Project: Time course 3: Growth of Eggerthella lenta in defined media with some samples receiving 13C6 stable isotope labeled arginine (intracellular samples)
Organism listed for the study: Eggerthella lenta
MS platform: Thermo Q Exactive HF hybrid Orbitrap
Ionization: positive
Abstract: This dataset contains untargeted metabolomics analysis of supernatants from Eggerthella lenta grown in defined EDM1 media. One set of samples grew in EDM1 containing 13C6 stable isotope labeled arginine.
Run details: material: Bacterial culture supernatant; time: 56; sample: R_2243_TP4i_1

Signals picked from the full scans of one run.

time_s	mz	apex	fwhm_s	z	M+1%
462	567.9594	6.6e4	6	-	-
462	200.0737	5.5e4	27	-	-
462	185.1148	4.6e4	9	-	-
463	117.0679	6.1e5	6	-	-
463	296.0096	5.0e5	6	-	-
463	365.0674	1.4e5	3	-	-
463	329.1533	1.1e5	7	-	-
463	433.0550	8.2e4	5	-	-
463	503.0581	5.3e4	4	-	-
463	91.0543	5.1e4	13	-	-
463	159.0766	5.0e4	9	-	-
463	159.0267	4.6e4	16	-	-
463	138.0527	2.3e5	3	-	-
463	102.1278	2.3e5	13	-	-
463	104.0707	2.0e5	23	-	-
463	165.1315	2.0e5	8	-	-
463	297.0800	1.9e5	3	-	-
463	196.1573	1.5e5	5	-	-
463	436.1410	1.0e5	3	-	-
463	331.1690	8.5e4	6	-	-
463	180.0746	8.5e4	6	-	-
463	311.2334	7.7e4	6	-	-
463	115.7188	6.2e4	8	-	-
463	156.1498	6.0e4	10	-	-
464	165.0637	9.6e4	11	-	-
464	141.1024	5.1e4	50	-	-
464	60.0446	1.8e5	7	-	-
464	119.0856	5.5e4	14	-	-
464	214.2113	4.8e4	20	-	-
464	170.1175	4.5e4	18	-	-
465	117.0682	1.5e5	3	-	-
465	170.1290	9.0e4	36	-	-
466	77.0389	6.1e5	17	-	-
466	198.1768	1.8e5	13	-	-
466	196.1615	2.3e5	6	-	-
466	102.0914	7.4e4	73	-	-
466	250.1778	7.3e4	21	-	-
466	231.1029	5.6e4	3	-	-
467	111.0918	3.1e5	63	-	-
467	214.1448	2.7e5	4	-	-
467	95.0492	1.9e5	19	-	-
467	196.1591	1.6e5	8	-	-
467	229.1552	1.5e5	6	-	-
467	139.0980	1.3e5	7	-	-
467	164.9301	8.0e4	24	-	-
467	216.9231	6.9e4	8	-	-
467	243.9424	6.6e4	14	-	-
467	372.8821	4.5e4	17	-	-
467	226.1925	4.5e4	7	-	-
467	213.9674	4.2e4	8	-	-
468	73.0761	1.8e5	4	-	-
468	105.0449	1.6e5	17	-	-
468	148.0429	7.1e4	3	-	-
468	214.0515	6.2e4	4	-	-
468	218.1528	6.2e4	5	-	-
468	182.1905	4.2e4	60	-	-
468	87.0933	4.2e4	19	-	-
468	75.0999	5.4e5	5	-	-
468	90.0551	3.6e5	9	-	-
468	196.1802	1.7e5	21	-	-
468	198.1957	5.8e4	5	-	-
468	196.2197	4.8e4	16	-	-
468	158.0347	4.7e4	16	-	-
469	214.1243	9.6e4	7	-	-
469	162.9071	6.8e4	16	-	-
469	197.1667	6.1e4	6	-	-
469	233.1219	5.5e4	12	-	-
469	307.9810	5.1e4	7	-	-
469	239.9936	4.2e4	9	-	-
469	214.1330	5.1e4	10	-	-
470	122.0813	4.6e5	5	-	-
471	107.9669	1.1e5	25	-	-
471	213.2075	7.2e4	9	-	-
471	139.0503	4.1e4	6	-	-
472	77.0389	5.9e5	3	-	-
472	148.0969	4.1e5	5	1	9
472	214.1488	3.0e5	10	-	-
472	198.1769	2.0e5	6	-	-
472	304.8945	1.2e5	19	-	-
472	214.9772	7.9e4	13	-	-
472	118.0688	4.6e4	19	-	-
473	134.0812	4.5e4	9	-	-
473	171.1857	3.2e5	4	1	13
474	60.0446	2.6e5	8	-	-
474	90.9768	1.5e5	16	-	-
474	214.1158	1.0e5	18	-	-
475	189.1349	2.5e5	8	-	-
475	119.0856	6.1e4	7	-	-
475	120.1035	3.0e5	18	-	-
475	95.0492	2.1e5	4	-	-
475	73.0761	2.0e5	6	-	-
475	199.0696	7.3e4	20	-	-
475	157.0837	5.5e4	20	-	-
475	209.9459	5.4e4	22	-	-
475	195.1221	5.0e4	19	-	-
475	218.1530	4.9e4	11	-	-
475	231.0910	4.8e4	6	-	-
475	96.0808	4.7e4	7	-	-
475	196.1868	4.6e4	24	-	-
475	144.1133	4.4e4	23	-	-
